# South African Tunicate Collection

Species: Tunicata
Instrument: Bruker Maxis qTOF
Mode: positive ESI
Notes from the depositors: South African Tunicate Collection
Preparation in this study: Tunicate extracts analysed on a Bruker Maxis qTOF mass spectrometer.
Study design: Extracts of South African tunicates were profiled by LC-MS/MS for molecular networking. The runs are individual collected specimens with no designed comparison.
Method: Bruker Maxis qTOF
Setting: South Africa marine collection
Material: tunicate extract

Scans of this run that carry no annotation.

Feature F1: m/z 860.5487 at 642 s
(168.082, 12)
(184.075, 55)
(203.153, 8)
(286.175, 10)
(315.177, 10)
(316.198, 11)
(332.179, 17)
(342.172, 8)
(343.923, 8)
(360.179, 17)
(361.185, 9)
(378.190, 12)
(379.194, 11)
(381.156, 10)
(400.172, 9)
(434.254, 10)
(635.498, 9)
(717.772, 8)
(738.487, 10)
(740.493, 9)
(746.382, 8)
(798.527, 26)
(799.527, 11)
(800.531, 33)
(801.549, 8)
(804.515, 9)
(858.537, 74)
(860.549, 100)

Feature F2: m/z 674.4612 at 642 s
(187.068, 12)
(191.072, 12)
(193.084, 15)
(207.101, 11)
(219.065, 18)
(221.085, 18)
(233.084, 31)
(237.078, 46)
(239.092, 19)
(251.090, 15)
(257.103, 12)
(261.077, 21)
(265.095, 13)
(279.086, 33)
(280.090, 10)
(289.142, 20)
(315.110, 14)
(338.342, 100)
(339.346, 12)
(393.149, 17)
(449.202, 11)
(460.308, 11)
(505.278, 26)
(562.338, 15)
(617.403, 27)
(672.446, 28)
(672.541, 12)
(674.462, 58)

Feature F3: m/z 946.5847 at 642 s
(184.072, 18)
(309.190, 8)
(313.205, 7)
(319.192, 7)
(340.188, 13)
(347.154, 6)
(360.220, 6)
(371.217, 8)
(380.196, 7)
(386.201, 8)
(387.198, 7)
(404.205, 29)
(416.197, 12)
(417.297, 9)
(426.198, 10)
(462.216, 15)
(464.354, 6)
(679.398, 8)
(825.518, 10)
(826.544, 7)
(827.544, 6)
(884.549, 7)
(885.557, 12)
(886.553, 13)
(887.567, 8)
(943.593, 6)
(944.570, 33)
(946.584, 100)

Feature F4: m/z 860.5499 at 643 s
(146.981, 5)
(168.078, 5)
(184.073, 33)
(269.164, 5)
(286.179, 8)
(303.124, 12)
(314.171, 5)
(322.143, 6)
(332.188, 15)
(339.148, 6)
(360.179, 16)
(361.186, 7)
(374.189, 5)
(378.188, 9)
(400.172, 8)
(418.187, 8)
(591.393, 7)
(688.409, 7)
(689.405, 5)
(738.502, 5)
(740.507, 7)
(748.449, 5)
(798.517, 8)
(799.517, 10)
(800.534, 18)
(801.530, 10)
(858.533, 50)
(860.549, 100)

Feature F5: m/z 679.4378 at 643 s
(184.074, 6)
(187.076, 7)
(188.085, 5)
(193.086, 18)
(209.085, 6)
(219.063, 5)
(221.084, 8)
(233.078, 14)
(234.088, 9)
(237.079, 11)
(237.107, 6)
(238.082, 7)
(239.091, 37)
(257.101, 6)
(261.075, 7)
(277.140, 5)
(279.088, 17)
(281.152, 6)
(297.100, 5)
(505.271, 7)
(508.295, 6)
(565.290, 6)
(617.397, 6)
(620.427, 5)
(676.456, 7)
(677.427, 100)
(677.498, 47)
(679.437, 86)

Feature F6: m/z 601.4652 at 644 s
(189.139, 5)
(193.078, 4)
(216.142, 8)
(217.115, 4)
(258.147, 8)
(273.186, 7)
(276.158, 18)
(278.182, 7)
(288.271, 7)
(304.159, 7)
(322.162, 21)
(421.249, 6)
(434.305, 7)
(435.783, 6)
(441.331, 6)
(546.416, 12)
(583.557, 5)
(598.411, 4)
(599.424, 10)
(599.558, 7)
(601.465, 100)

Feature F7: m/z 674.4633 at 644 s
(147.084, 20)
(187.075, 26)
(193.085, 26)
(195.101, 17)
(205.085, 21)
(207.135, 27)
(209.083, 22)
(215.071, 19)
(219.065, 18)
(233.081, 19)
(237.078, 34)
(239.089, 50)
(261.076, 32)
(279.086, 73)
(280.105, 24)
(297.094, 23)
(311.257, 18)
(335.148, 17)
(335.217, 23)
(391.288, 24)
(505.279, 23)
(562.317, 22)
(617.389, 17)
(617.408, 16)
(618.407, 18)
(671.459, 20)
(672.444, 37)
(674.459, 100)

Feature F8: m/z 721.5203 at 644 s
(105.074, 6)
(119.090, 7)
(124.997, 7)
(149.096, 9)
(172.000, 8)
(184.073, 57)
(188.088, 10)
(227.197, 7)
(274.249, 10)
(311.302, 7)
(361.275, 22)
(362.279, 13)
(364.261, 27)
(407.174, 8)
(484.286, 11)
(485.269, 9)
(547.328, 10)
(573.424, 8)
(577.506, 7)
(583.503, 12)
(584.512, 8)
(660.446, 9)
(717.543, 10)
(718.456, 7)
(718.574, 13)
(719.465, 39)
(719.583, 10)
(721.520, 100)

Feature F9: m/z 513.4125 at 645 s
(274.196, 2)
(361.123, 2)
(511.367, 3)
(511.398, 6)
(513.413, 100)

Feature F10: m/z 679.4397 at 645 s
(184.072, 5)
(187.078, 8)
(191.066, 6)
(191.183, 6)
(193.085, 15)
(194.093, 5)
(217.084, 5)
(221.081, 14)
(233.085, 6)
(237.075, 9)
(239.093, 29)
(240.095, 11)
(251.094, 4)
(257.105, 5)
(279.088, 12)
(305.172, 5)
(505.282, 6)
(507.289, 6)
(565.299, 8)
(617.394, 9)
(617.432, 7)
(619.415, 5)
(676.469, 5)
(676.573, 4)
(677.425, 74)
(677.496, 55)
(677.589, 8)
(679.440, 100)

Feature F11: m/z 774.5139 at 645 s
(150.069, 7)
(168.078, 20)
(169.084, 10)
(184.075, 67)
(185.074, 6)
(231.103, 12)
(249.114, 11)
(259.101, 7)
(260.164, 15)
(277.109, 18)
(288.158, 13)
(295.118, 29)
(306.168, 8)
(308.170, 7)
(316.149, 8)
(334.164, 17)
(351.182, 9)
(482.312, 8)
(500.399, 6)
(602.367, 8)
(713.479, 9)
(714.490, 30)
(715.519, 12)
(717.451, 12)
(718.464, 6)
(756.509, 7)
(772.498, 41)
(774.511, 100)

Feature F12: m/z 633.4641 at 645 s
(295.283, 5)
(353.204, 6)
(407.169, 6)
(465.337, 6)
(520.290, 8)
(521.300, 5)
(523.320, 7)
(532.424, 5)
(550.669, 7)
(577.381, 7)
(630.565, 5)
(631.448, 20)
(631.569, 8)
(631.941, 6)
(633.465, 100)

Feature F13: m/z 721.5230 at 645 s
(129.058, 5)
(168.076, 5)
(173.130, 5)
(184.073, 37)
(185.076, 13)
(185.136, 5)
(193.145, 6)
(278.239, 6)
(330.279, 5)
(361.275, 33)
(362.278, 10)
(364.261, 13)
(484.299, 7)
(548.333, 6)
(549.363, 5)
(583.511, 5)
(584.529, 4)
(589.344, 6)
(607.337, 5)
(659.446, 6)
(663.498, 4)
(664.495, 6)
(700.550, 5)
(708.539, 12)
(718.579, 6)
(719.470, 28)
(719.603, 8)
(721.525, 100)

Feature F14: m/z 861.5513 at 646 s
(149.059, 10)
(163.113, 22)
(184.073, 9)
(332.187, 9)
(415.177, 98)
(416.178, 27)
(471.237, 99)
(472.245, 33)
(527.301, 100)
(528.303, 31)
(563.229, 20)
(581.240, 10)
(619.292, 14)
(637.300, 31)
(638.301, 17)
(675.356, 25)
(676.350, 13)
(693.363, 73)
(694.366, 29)
(731.414, 22)
(732.421, 11)
(749.427, 63)
(750.428, 29)
(751.431, 13)
(800.530, 9)
(858.532, 20)
(859.544, 11)
(861.554, 39)

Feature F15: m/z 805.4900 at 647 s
(149.062, 15)
(163.112, 39)
(184.074, 54)
(267.126, 21)
(365.193, 13)
(415.175, 76)
(416.180, 24)
(471.239, 100)
(472.244, 28)
(527.299, 92)
(528.302, 58)
(529.302, 15)
(563.231, 18)
(581.238, 24)
(582.246, 12)
(619.284, 21)
(620.285, 13)
(637.303, 52)
(638.305, 14)
(675.356, 22)
(693.366, 50)
(694.367, 22)
(695.404, 12)
(731.414, 16)
(732.411, 12)
(733.412, 13)
(747.492, 13)
(749.426, 26)

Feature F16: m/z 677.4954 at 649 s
(171.067, 2)
(184.071, 4)
(199.098, 2)
(224.103, 2)
(239.098, 2)
(250.142, 2)
(256.083, 2)
(267.138, 2)
(287.155, 2)
(293.176, 5)
(294.134, 7)
(294.183, 2)
(295.140, 3)
(322.209, 2)
(332.180, 2)
(335.219, 5)
(336.223, 2)
(379.179, 3)
(391.283, 6)
(394.224, 2)
(421.254, 7)
(425.358, 2)
(477.319, 2)
(617.401, 3)
(673.538, 2)
(674.460, 22)
(675.462, 19)
(677.497, 100)

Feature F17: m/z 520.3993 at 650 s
(119.081, 2)
(139.031, 3)
(145.106, 2)
(149.097, 8)
(160.080, 2)
(163.070, 4)
(163.110, 5)
(172.107, 4)
(173.099, 2)
(175.113, 3)
(177.106, 2)
(181.121, 3)
(190.125, 4)
(191.108, 10)
(191.179, 2)
(193.114, 2)
(208.057, 2)
(232.134, 3)
(236.133, 2)
(237.116, 4)
(250.144, 16)
(251.150, 10)
(278.141, 14)
(296.150, 8)
(408.273, 6)
(496.053, 3)
(517.364, 3)
(520.399, 100)

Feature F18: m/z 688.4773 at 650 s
(159.079, 6)
(177.092, 6)
(184.072, 5)
(187.077, 5)
(189.093, 5)
(205.086, 27)
(206.089, 6)
(207.102, 4)
(223.097, 10)
(233.082, 20)
(251.092, 100)
(252.096, 9)
(269.103, 16)
(307.154, 4)
(308.149, 4)
(317.174, 4)
(325.165, 14)
(407.169, 5)
(519.291, 24)
(520.296, 7)
(571.396, 4)
(576.350, 8)
(579.315, 9)
(609.435, 5)
(631.416, 20)
(632.426, 8)
(686.459, 16)
(688.475, 43)

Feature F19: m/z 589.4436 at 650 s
(149.057, 4)
(165.056, 3)
(167.071, 4)
(177.054, 5)
(177.090, 3)
(195.063, 3)
(207.138, 4)
(211.061, 6)
(213.075, 9)
(221.149, 3)
(269.136, 3)
(305.170, 7)
(307.115, 4)
(323.175, 4)
(367.134, 7)
(383.204, 3)
(399.275, 4)
(400.289, 4)
(419.228, 5)
(421.250, 3)
(463.306, 7)
(479.265, 6)
(480.257, 3)
(481.290, 4)
(533.381, 6)
(587.410, 3)
(587.558, 5)
(589.444, 100)

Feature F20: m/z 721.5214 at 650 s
(114.091, 3)
(123.118, 3)
(129.055, 3)
(134.099, 4)
(159.108, 3)
(184.074, 21)
(185.076, 3)
(257.225, 6)
(266.293, 3)
(274.247, 7)
(330.274, 4)
(361.277, 7)
(362.271, 4)
(364.262, 9)
(528.491, 4)
(546.489, 17)
(583.505, 4)
(584.513, 3)
(607.344, 4)
(608.350, 4)
(668.694, 3)
(706.497, 3)
(708.539, 14)
(718.446, 4)
(718.567, 7)
(719.467, 49)
(719.573, 3)
(721.521, 100)

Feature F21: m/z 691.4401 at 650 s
(161.096, 2)
(177.092, 2)
(184.073, 4)
(187.076, 3)
(189.091, 4)
(205.086, 15)
(206.090, 2)
(223.098, 6)
(233.082, 12)
(251.092, 52)
(252.094, 7)
(269.103, 15)
(325.163, 4)
(347.143, 2)
(407.167, 2)
(459.273, 3)
(519.293, 9)
(520.294, 2)
(571.397, 2)
(572.400, 2)
(575.352, 2)
(576.351, 2)
(579.314, 4)
(631.416, 12)
(632.420, 5)
(688.475, 11)
(689.479, 6)
(691.440, 100)

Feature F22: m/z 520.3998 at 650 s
(93.070, 2)
(121.104, 3)
(124.075, 2)
(135.123, 2)
(149.096, 4)
(150.094, 3)
(164.105, 2)
(177.088, 3)
(190.121, 5)
(191.107, 11)
(192.182, 2)
(193.127, 3)
(204.137, 3)
(208.057, 3)
(209.119, 4)
(210.124, 3)
(214.121, 4)
(232.134, 6)
(236.131, 3)
(250.144, 31)
(251.150, 9)
(254.141, 3)
(278.140, 10)
(279.143, 5)
(296.147, 17)
(408.273, 3)
(517.371, 4)
(520.400, 100)

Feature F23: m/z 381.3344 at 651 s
(129.065, 2)
(157.106, 3)
(161.133, 3)
(169.104, 3)
(184.073, 4)
(195.118, 4)
(199.143, 3)
(211.143, 4)
(225.163, 2)
(236.208, 4)
(366.322, 3)
(379.299, 3)
(381.335, 100)

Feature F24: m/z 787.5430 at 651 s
(146.983, 10)
(168.078, 6)
(184.074, 100)
(185.077, 12)
(249.158, 7)
(259.086, 6)
(259.149, 8)
(265.104, 10)
(277.158, 6)
(289.124, 6)
(295.153, 6)
(334.110, 6)
(351.231, 7)
(407.290, 6)
(485.344, 6)
(575.337, 7)
(584.532, 6)
(675.421, 10)
(676.431, 6)
(706.550, 7)
(727.520, 36)
(728.520, 7)
(729.465, 6)
(729.499, 8)
(783.582, 8)
(784.589, 12)
(785.590, 11)
(787.542, 83)

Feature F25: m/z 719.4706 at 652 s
(125.000, 8)
(184.073, 45)
(185.082, 7)
(203.179, 5)
(221.081, 7)
(261.079, 5)
(361.274, 5)
(436.224, 6)
(477.204, 5)
(484.275, 11)
(495.214, 5)
(540.490, 4)
(573.397, 5)
(575.518, 5)
(582.405, 5)
(583.500, 5)
(589.333, 5)
(590.329, 5)
(607.353, 11)
(645.381, 5)
(647.417, 4)
(699.522, 6)
(705.517, 5)
(715.507, 9)
(716.457, 6)
(716.560, 16)
(717.578, 8)
(719.469, 100)

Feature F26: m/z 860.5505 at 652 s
(168.075, 10)
(184.073, 36)
(296.162, 15)
(303.120, 12)
(312.159, 8)
(314.178, 13)
(315.174, 13)
(321.137, 19)
(360.188, 16)
(361.182, 14)
(378.190, 19)
(415.173, 14)
(416.193, 10)
(441.305, 9)
(460.260, 12)
(471.239, 14)
(477.311, 9)
(505.357, 12)
(691.419, 16)
(693.351, 18)
(740.506, 15)
(800.527, 29)
(802.565, 9)
(856.566, 20)
(857.593, 19)
(858.537, 18)
(858.592, 17)
(860.552, 100)

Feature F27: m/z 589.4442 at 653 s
(149.059, 2)
(152.076, 2)
(164.114, 2)
(165.054, 2)
(167.084, 2)
(183.069, 2)
(186.088, 3)
(193.049, 2)
(199.091, 3)
(211.062, 9)
(212.058, 1)
(243.125, 2)
(307.115, 4)
(335.218, 7)
(360.237, 2)
(367.138, 2)
(378.371, 2)
(391.291, 2)
(399.272, 2)
(419.252, 6)
(420.241, 2)
(421.261, 2)
(463.311, 3)
(474.298, 3)
(479.265, 6)
(531.362, 3)
(532.372, 2)
(589.444, 100)

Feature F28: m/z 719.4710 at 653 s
(161.134, 6)
(168.076, 4)
(184.073, 55)
(186.091, 4)
(249.078, 6)
(266.284, 6)
(267.081, 4)
(325.101, 4)
(361.273, 3)
(365.193, 4)
(415.229, 4)
(495.225, 4)
(549.339, 9)
(549.488, 4)
(583.530, 6)
(589.330, 6)
(606.311, 4)
(606.351, 5)
(607.349, 15)
(608.347, 10)
(609.344, 6)
(645.384, 5)
(663.410, 6)
(684.331, 4)
(715.508, 6)
(716.561, 9)
(717.563, 4)
(719.471, 100)

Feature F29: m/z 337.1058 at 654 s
(97.929, 8)
(225.133, 8)
(239.239, 7)
(303.316, 10)
(321.317, 12)
(333.968, 8)
(335.172, 6)
(335.234, 8)
(337.107, 100)

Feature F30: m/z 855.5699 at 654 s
(149.057, 7)
(178.086, 11)
(184.071, 33)
(279.132, 8)
(305.140, 8)
(316.229, 12)
(332.185, 8)
(340.152, 8)
(341.215, 10)
(387.231, 11)
(388.243, 11)
(390.270, 8)
(415.227, 14)
(421.255, 26)
(422.259, 10)
(436.315, 8)
(516.330, 15)
(548.300, 10)
(572.388, 14)
(686.390, 11)
(691.439, 8)
(739.486, 9)
(793.568, 8)
(800.523, 11)
(801.510, 12)
(852.618, 9)
(853.565, 14)
(855.569, 100)

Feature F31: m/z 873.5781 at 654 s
(114.068, 6)
(184.074, 9)
(322.180, 10)
(326.173, 10)
(344.187, 13)
(354.175, 6)
(372.178, 15)
(390.188, 16)
(391.188, 7)
(404.286, 6)
(424.244, 7)
(428.234, 6)
(461.294, 10)
(507.302, 9)
(585.321, 7)
(619.423, 7)
(701.428, 12)
(752.515, 6)
(753.527, 9)
(754.546, 8)
(791.581, 8)
(792.586, 11)
(812.532, 19)
(813.558, 20)
(814.561, 21)
(871.564, 6)
(871.638, 6)
(873.575, 100)

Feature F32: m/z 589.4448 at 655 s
(121.065, 1)
(127.038, 2)
(147.047, 2)
(156.075, 2)
(165.060, 2)
(165.091, 1)
(183.078, 2)
(186.089, 2)
(199.128, 1)
(211.061, 5)
(243.128, 3)
(250.261, 1)
(267.126, 2)
(310.307, 3)
(337.165, 2)
(349.117, 1)
(367.135, 1)
(378.206, 2)
(391.196, 1)
(397.252, 2)
(419.239, 3)
(420.249, 2)
(440.316, 1)
(463.304, 4)
(531.371, 2)
(532.362, 1)
(587.434, 1)
(589.443, 100)

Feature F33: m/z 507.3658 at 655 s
(254.288, 4)
(287.006, 3)
(393.228, 3)
(395.235, 5)
(465.816, 4)
(469.333, 3)
(505.355, 19)
(507.365, 100)

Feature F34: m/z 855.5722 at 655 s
(168.079, 6)
(184.076, 9)
(287.154, 6)
(293.174, 12)
(323.152, 9)
(332.184, 13)
(360.173, 8)
(369.214, 9)
(379.195, 6)
(387.230, 10)
(388.238, 7)
(415.225, 18)
(416.223, 6)
(421.260, 14)
(433.233, 8)
(477.312, 9)
(478.323, 7)
(516.329, 11)
(530.009, 7)
(572.392, 11)
(605.406, 15)
(691.439, 7)
(692.444, 6)
(699.586, 6)
(792.583, 7)
(795.505, 6)
(853.565, 9)
(855.569, 100)

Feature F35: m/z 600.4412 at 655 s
(133.064, 9)
(151.076, 18)
(161.059, 21)
(163.071, 5)
(179.071, 32)
(180.076, 11)
(189.055, 12)
(197.081, 16)
(207.065, 44)
(219.133, 5)
(225.076, 100)
(226.079, 12)
(281.140, 24)
(282.142, 5)
(299.147, 21)
(300.154, 9)
(321.132, 9)
(337.198, 5)
(381.152, 9)
(411.273, 58)
(412.278, 18)
(433.256, 7)
(467.342, 9)
(489.326, 6)
(490.309, 8)
(493.277, 27)
(523.401, 6)
(545.379, 12)

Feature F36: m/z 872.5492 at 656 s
(298.180, 4)
(308.165, 3)
(317.174, 3)
(326.176, 11)
(327.182, 3)
(336.160, 3)
(344.187, 5)
(345.187, 3)
(346.177, 3)
(354.170, 5)
(372.181, 14)
(373.184, 6)
(390.192, 8)
(391.196, 4)
(465.263, 3)
(531.297, 3)
(640.381, 3)
(700.402, 3)
(701.407, 2)
(752.509, 4)
(760.411, 3)
(791.574, 3)
(812.526, 9)
(813.548, 8)
(814.551, 6)
(869.578, 4)
(870.578, 3)
(872.550, 100)

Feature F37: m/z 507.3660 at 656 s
(95.098, 7)
(332.809, 6)
(395.243, 5)
(467.805, 6)
(485.820, 6)
(504.375, 4)
(505.350, 19)
(505.459, 8)
(507.366, 100)

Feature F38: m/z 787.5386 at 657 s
(125.003, 7)
(168.076, 7)
(184.073, 55)
(185.075, 7)
(254.156, 7)
(272.162, 8)
(291.117, 7)
(300.161, 16)
(318.170, 10)
(319.182, 8)
(328.161, 12)
(346.168, 29)
(346.262, 6)
(347.164, 8)
(497.336, 8)
(571.404, 8)
(593.411, 6)
(605.491, 7)
(614.362, 14)
(615.393, 7)
(666.455, 11)
(705.546, 9)
(726.491, 21)
(727.515, 18)
(728.515, 13)
(729.487, 11)
(752.543, 6)
(787.530, 100)

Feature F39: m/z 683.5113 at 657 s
(216.138, 38)
(234.153, 35)
(242.117, 26)
(244.132, 42)
(251.093, 50)
(252.095, 24)
(262.145, 26)
(269.107, 26)
(288.119, 25)
(290.141, 39)
(306.136, 41)
(308.151, 100)
(309.151, 23)
(325.165, 25)
(345.189, 21)
(382.218, 24)
(494.344, 35)
(497.314, 34)
(498.310, 31)
(514.308, 26)
(515.324, 23)
(516.327, 74)
(519.369, 64)
(520.368, 22)
(571.352, 26)
(574.344, 25)
(576.349, 38)
(628.451, 74)

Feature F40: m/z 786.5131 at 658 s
(184.074, 14)
(185.079, 3)
(254.154, 5)
(272.165, 6)
(273.148, 4)
(282.150, 6)
(300.160, 9)
(301.158, 4)
(318.171, 12)
(328.154, 8)
(346.166, 20)
(347.170, 4)
(351.107, 4)
(364.177, 6)
(464.357, 2)
(531.293, 3)
(554.350, 3)
(606.495, 3)
(614.364, 5)
(615.376, 5)
(666.469, 4)
(667.465, 4)
(706.547, 3)
(726.489, 16)
(727.508, 9)
(728.518, 4)
(783.554, 3)
(786.512, 100)

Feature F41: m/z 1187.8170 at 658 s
(225.076, 3)
(602.435, 7)
(605.403, 100)
(606.407, 33)
(607.408, 11)

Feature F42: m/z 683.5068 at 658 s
(188.145, 23)
(215.072, 22)
(217.122, 23)
(244.135, 29)
(251.091, 41)
(262.142, 42)
(280.153, 36)
(288.127, 32)
(290.139, 23)
(306.135, 38)
(308.150, 72)
(325.163, 23)
(407.240, 22)
(437.297, 48)
(494.345, 54)
(495.347, 29)
(497.308, 33)
(512.370, 26)
(514.313, 42)
(515.309, 34)
(516.330, 49)
(519.368, 100)
(520.364, 26)
(572.379, 30)
(576.352, 37)
(609.436, 35)
(626.440, 40)
(628.453, 96)

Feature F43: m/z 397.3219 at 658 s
(174.078, 5)
(184.070, 3)
(186.079, 11)
(187.087, 13)
(188.091, 6)
(199.080, 4)
(200.091, 4)
(215.113, 5)
(333.252, 4)
(394.357, 4)
(395.317, 5)
(397.322, 100)

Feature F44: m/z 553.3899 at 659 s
(108.085, 5)
(151.155, 5)
(270.285, 5)
(421.313, 5)
(550.417, 3)
(550.625, 3)
(551.359, 9)
(551.644, 4)
(553.390, 100)

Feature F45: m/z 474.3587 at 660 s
(158.100, 20)
(160.113, 13)
(161.113, 11)
(185.093, 6)
(204.103, 6)
(206.116, 12)
(222.116, 11)
(223.113, 6)
(250.111, 16)
(270.230, 5)
(288.234, 20)
(289.240, 6)
(316.226, 19)
(317.241, 10)
(362.231, 38)
(363.232, 18)
(459.390, 11)
(472.388, 11)
(474.357, 100)

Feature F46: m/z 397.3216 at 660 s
(109.101, 3)
(174.076, 3)
(174.098, 3)
(186.077, 4)
(187.086, 16)
(188.099, 4)
(200.096, 4)
(212.120, 3)
(264.270, 2)
(352.171, 3)
(369.297, 2)
(395.323, 3)
(397.322, 100)

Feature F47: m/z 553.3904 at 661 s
(270.283, 6)
(282.276, 7)
(298.332, 7)
(300.287, 11)
(311.291, 8)
(313.305, 8)
(455.314, 6)
(550.388, 8)
(550.625, 8)
(551.367, 16)
(551.626, 14)
(553.390, 100)

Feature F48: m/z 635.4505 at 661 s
(95.088, 5)
(220.168, 5)
(233.174, 3)
(347.199, 6)
(409.183, 4)
(410.190, 6)
(411.200, 5)
(505.308, 5)
(521.317, 8)
(522.306, 6)
(523.320, 20)
(524.328, 9)
(632.400, 3)
(632.439, 6)
(633.126, 3)
(633.443, 58)
(633.588, 4)
(635.449, 100)

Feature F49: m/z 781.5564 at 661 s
(168.077, 14)
(184.075, 81)
(254.153, 32)
(272.166, 23)
(273.151, 12)
(282.149, 41)
(284.164, 9)
(300.159, 56)
(318.170, 39)
(319.154, 9)
(328.154, 32)
(346.166, 100)
(347.162, 10)
(364.175, 23)
(420.238, 23)
(421.235, 10)
(554.340, 12)
(614.365, 39)
(666.470, 22)
(674.387, 14)
(704.512, 8)
(723.520, 8)
(726.491, 78)
(727.507, 8)
(778.563, 10)
(779.493, 9)
(779.562, 24)
(781.546, 17)

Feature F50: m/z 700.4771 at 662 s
(150.090, 2)
(165.056, 2)
(228.138, 4)
(246.151, 7)
(247.154, 2)
(256.133, 10)
(261.111, 3)
(274.145, 11)
(275.151, 4)
(284.128, 4)
(292.155, 5)
(293.158, 2)
(302.140, 11)
(317.173, 2)
(320.151, 29)
(321.153, 4)
(416.205, 5)
(445.258, 3)
(476.223, 2)
(528.329, 19)
(529.334, 6)
(584.392, 2)
(588.350, 9)
(589.352, 2)
(640.455, 20)
(641.457, 11)
(642.459, 2)
(700.476, 100)

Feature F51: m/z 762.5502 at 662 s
(125.004, 4)
(168.079, 6)
(184.075, 100)
(185.077, 5)
(306.137, 4)
(328.164, 3)
(345.212, 4)
(346.162, 7)
(364.171, 3)
(420.237, 6)
(592.385, 6)
(601.492, 3)
(705.549, 5)
(760.577, 7)
(762.549, 46)
